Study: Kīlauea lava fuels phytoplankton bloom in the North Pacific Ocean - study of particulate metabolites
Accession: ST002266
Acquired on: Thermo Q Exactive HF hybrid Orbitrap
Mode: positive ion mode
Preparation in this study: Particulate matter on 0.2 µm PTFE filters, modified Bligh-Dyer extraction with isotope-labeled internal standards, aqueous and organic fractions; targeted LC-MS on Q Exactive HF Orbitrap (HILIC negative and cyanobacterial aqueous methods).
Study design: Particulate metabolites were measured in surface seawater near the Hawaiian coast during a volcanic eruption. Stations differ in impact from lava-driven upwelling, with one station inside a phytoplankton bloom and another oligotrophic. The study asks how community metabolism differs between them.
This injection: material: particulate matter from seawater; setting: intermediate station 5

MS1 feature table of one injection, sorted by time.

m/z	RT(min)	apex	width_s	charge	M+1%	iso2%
458.2178	0.88	8.0e5	1	2	31	-
172.1331	0.88	6.5e5	3	-	-	-
405.1794	0.88	5.6e5	1	-	-	-
491.2238	0.88	4.2e5	2	-	-	-
480.2003	0.88	4.2e5	1	-	-	-
99.0445	0.88	2.7e5	2	-	-	-
262.8878	0.88	2.5e5	24	-	-	-
102.1281	0.88	2.4e5	1	-	-	-
348.0704	0.88	2.2e5	2	-	-	-
183.1541	0.88	2.2e5	2	-	-	-
169.0981	0.88	1.5e5	3	-	-	-
125.0599	0.88	1.0e5	34	-	-	-
158.1539	0.89	7.0e5	2	-	-	-
189.0757	0.89	6.5e5	2	-	-	-
533.2392	0.89	5.8e5	2	2	39	-
182.1175	0.89	5.5e5	2	-	-	-
202.1073	0.89	5.5e5	1	-	-	-
522.2474	0.89	5.0e5	2	-	-	-
260.1969	0.89	3.3e5	2	-	-	-
130.0863	0.89	2.0e5	2	-	-	-
120.9810	0.89	1.8e5	149	-	-	-
345.0459	0.89	1.7e5	2	-	-	-
212.1281	0.89	1.7e5	1	-	-	-
365.3010	0.89	1.5e5	2	-	-	-
96.0448	0.89	1.1e5	2	-	-	-
210.1236	0.89	1.1e5	1	-	-	-
242.1499	0.89	8.2e5	2	-	-	-
194.1288	0.89	5.6e5	2	-	-	-
183.0764	0.89	5.4e5	2	-	-	-
373.0983	0.89	5.3e5	2	-	-	-
204.0786	0.89	5.2e5	1	-	-	-
101.0601	0.89	4.9e5	2	-	-	-
184.1332	0.89	4.6e5	2	-	-	-
163.0787	0.89	4.4e5	2	-	-	-
489.1904	0.89	3.6e5	2	-	-	-
597.2682	0.89	3.0e5	1	-	-	-
126.0663	0.89	2.9e5	1	-	-	-
317.1343	0.89	2.8e5	2	-	-	-
406.1531	0.89	2.6e5	1	-	-	-
258.1448	0.89	2.5e5	1	-	-	-
586.2765	0.89	2.3e5	2	2	84	-
192.0786	0.89	2.2e5	1	-	-	-
180.1362	0.89	2.2e5	2	-	-	-
229.1547	0.89	1.8e5	2	-	-	-
210.0621	0.89	1.7e5	1	-	-	-
121.0398	0.89	1.7e5	1	-	-	-
213.1234	0.89	1.6e5	1	-	-	-
354.9470	0.89	1.3e5	2	-	-	-
232.9800	0.89	9.9e4	1	-	-	-
209.0445	0.90	7.8e5	2	-	-	-
202.1801	0.90	7.0e5	2	-	-	-
191.0338	0.90	6.9e5	2	-	-	-
214.0645	0.90	5.3e5	2	-	-	-
246.9634	0.90	5.0e5	2	-	-	-
308.9541	0.90	4.5e5	2	-	-	-
137.0587	0.90	3.7e5	2	-	-	-
306.0042	0.90	3.0e5	2	-	-	-
311.0565	0.90	2.6e5	1	-	-	-
224.9815	0.90	2.4e5	2	-	-	-
179.0165	0.90	2.4e5	3	-	-	-
218.1386	0.90	2.4e5	2	-	-	-
270.1811	0.90	2.3e5	2	-	-	-
286.9721	0.90	2.2e5	2	-	-	-
159.0652	0.90	2.2e5	2	-	-	-
330.9360	0.90	2.1e5	3	-	-	-
465.1217	0.90	2.1e5	1	-	-	-
246.0108	0.90	2.1e5	3	-	-	-
230.0934	0.90	1.9e5	2	-	-	-
248.9604	0.90	1.7e5	2	-	-	-
180.0697	0.90	1.7e5	2	-	-	-
273.1444	0.90	1.7e5	1	-	-	-
304.9220	0.90	1.6e5	3	-	-	-
308.1703	0.90	1.5e5	1	-	-	-
220.9975	0.90	1.5e5	2	-	-	-
127.0755	0.90	1.3e5	52	-	-	-
262.9428	0.90	1.3e5	2	-	-	-
133.5412	0.90	1.3e5	2	-	-	-
242.9383	0.90	1.3e5	2	-	-	-
228.9933	0.90	1.3e5	3	-	-	-
208.0646	0.90	1.2e5	2	-	-	-
282.9274	0.90	1.2e5	2	-	-	-
239.0336	0.90	1.2e5	9	-	-	-
197.0270	0.90	1.2e5	1	-	-	-
119.0359	0.90	1.2e5	10	-	-	-
376.9291	0.90	9.1e4	1	-	-	-
140.5337	0.90	8.9e4	10	-	-	-
241.0293	0.90	8.5e4	3	-	-	-
157.0471	0.90	7.8e4	10	-	-	-
288.1917	0.90	7.0e5	2	-	-	-
244.0136	0.90	5.2e5	2	-	-	-
184.9797	0.90	3.9e5	3	-	-	-
162.9977	0.90	3.7e5	2	-	-	-
243.0590	0.90	3.4e5	2	-	-	-
200.0404	0.90	2.9e5	2	-	-	-
198.0074	0.90	2.7e5	2	-	-	-
223.0563	0.90	2.6e5	2	-	-	-
267.0801	0.90	2.6e5	1	-	-	-
204.1594	0.90	2.5e5	2	-	-	-
220.0430	0.90	2.4e5	2	-	-	-
250.6000	0.90	2.2e5	2	-	-	-
228.0352	0.90	2.2e5	2	-	-	-
116.0529	0.90	2.1e5	3	-	-	-
182.0298	0.90	2.0e5	2	-	-	-
125.5525	0.90	2.0e5	2	-	-	-
283.0576	0.90	2.0e5	1	-	-	-
110.5218	0.90	2.0e5	3	-	-	-
260.9456	0.90	1.8e5	3	-	-	-
233.1495	0.90	1.7e5	2	-	-	-
259.9911	0.90	1.6e5	2	-	-	-
205.0193	0.90	1.6e5	3	-	-	-
254.0422	0.90	1.6e5	2	-	-	-
218.0046	0.90	1.5e5	2	-	-	-
185.0486	0.90	1.4e5	2	-	-	-
230.1386	0.90	1.4e5	1	-	-	-
231.0264	0.90	1.4e5	1	-	-	-
222.0315	0.90	1.4e5	2	-	-	-
157.0537	0.90	1.3e5	1	-	-	-
187.0087	0.90	1.3e5	2	-	-	-
155.9920	0.90	1.2e5	5	-	-	-
248.0380	0.90	1.2e5	2	-	-	-
321.9818	0.90	1.1e5	1	-	-	-
284.0223	0.90	1.1e5	2	-	-	-
304.9702	0.90	1.0e5	1	-	-	-
327.9862	0.90	9.8e4	1	-	-	-
171.1379	0.90	6.9e4	26	-	-	-
141.9586	0.91	8.2e5	3	-	-	-
159.9691	0.91	7.8e5	3	-	-	-
149.9404	0.91	6.5e5	3	-	-	-
190.0125	0.91	5.3e5	2	-	-	-
186.0985	0.91	3.9e5	2	-	-	-
325.0879	0.91	3.7e5	2	-	-	-
213.9828	0.91	3.0e5	6	-	-	-
109.0227	0.91	2.1e5	3	-	-	-
295.1210	0.91	2.1e5	2	-	-	-
246.1447	0.91	1.5e5	2	-	-	-
110.0352	0.91	1.5e5	2	-	-	-
323.0910	0.91	1.4e5	29	-	-	-
170.9609	0.91	1.2e5	3	-	-	-
97.5148	0.91	9.6e4	8	-	-	-
163.0116	0.91	9.3e4	10	-	-	-
122.0334	0.91	9.0e4	1	-	-	-
171.0628	0.91	8.6e4	3	-	-	-
196.0206	0.91	6.6e5	2	-	-	-
196.1544	0.91	5.5e5	2	-	-	-
168.1230	0.91	4.8e5	2	-	-	-
153.0407	0.91	4.4e5	2	-	-	-
212.1393	0.91	3.5e5	2	-	-	-
131.9298	0.91	3.4e5	3	-	-	-
260.1605	0.91	3.4e5	2	-	-	-
111.9687	0.91	2.7e5	6	-	-	-
135.0302	0.91	2.4e5	2	-	-	-
110.5219	0.91	2.3e5	2	-	-	-
184.9855	0.91	2.3e5	4	-	-	-
260.1129	0.91	2.1e5	2	-	-	-
196.0478	0.91	1.8e5	2	-	-	-
352.1602	0.91	1.8e5	2	-	-	-
195.1128	0.91	1.7e5	2	-	-	-
197.1146	0.91	1.6e5	2	-	-	-
90.9482	0.91	1.5e5	4	-	-	-
220.0315	0.91	1.4e5	2	-	-	-
180.9898	0.91	1.3e5	3	-	-	-
236.0091	0.91	1.3e5	1	-	-	-
215.9799	0.91	1.2e5	2	-	-	-
99.0141	0.91	1.2e5	4	-	-	-
234.9470	0.91	1.1e5	8	-	-	-
160.1696	0.91	1.1e5	1	-	-	-
116.9721	0.91	1.0e5	6	-	-	-
114.9644	0.91	8.6e4	9	-	-	-
157.1223	0.91	7.9e4	19	-	-	-
169.0356	0.92	2.7e5	2	-	-	-
122.0602	0.92	2.4e5	10	-	-	-
187.0578	0.92	2.4e5	2	-	-	-
113.0349	0.92	1.6e5	2	-	-	-
99.0809	0.92	1.1e5	16	-	-	-
111.0443	0.92	7.9e4	17	-	-	-
154.0133	0.92	6.7e4	5	-	-	-
111.0920	0.92	6.6e4	11	-	-	-
307.1264	0.93	3.2e5	2	-	-	-
172.1695	0.93	2.1e5	2	-	-	-
286.1418	0.93	2.0e5	2	-	-	-
250.1107	0.93	1.9e5	3	-	-	-
163.0186	0.93	1.0e5	8	-	-	-
212.0529	0.93	9.3e4	2	-	-	-
125.0446	0.93	9.1e4	19	-	-	-
241.1546	0.93	8.4e4	2	-	-	-
108.0811	0.93	6.7e4	5	-	-	-
288.2030	0.93	1.9e5	3	-	-	-
265.0156	0.93	1.1e5	15	-	-	-
284.8496	0.93	9.8e4	12	-	-	-
232.8292	0.93	9.4e4	6	-	-	-
315.9435	0.93	8.7e4	9	-	-	-
272.9614	0.93	8.6e4	14	-	-	-
248.8067	0.93	7.5e4	9	-	-	-
253.0562	0.93	7.4e4	1	-	-	-
255.9873	0.93	7.4e4	13	-	-	-
213.0773	0.93	6.9e4	29	-	-	-
186.0276	0.93	6.3e4	14	-	-	-
123.0554	0.94	8.7e5	2	-	-	-
94.5463	0.94	4.4e5	4	-	-	-
233.0995	0.94	1.8e5	2	-	-	-
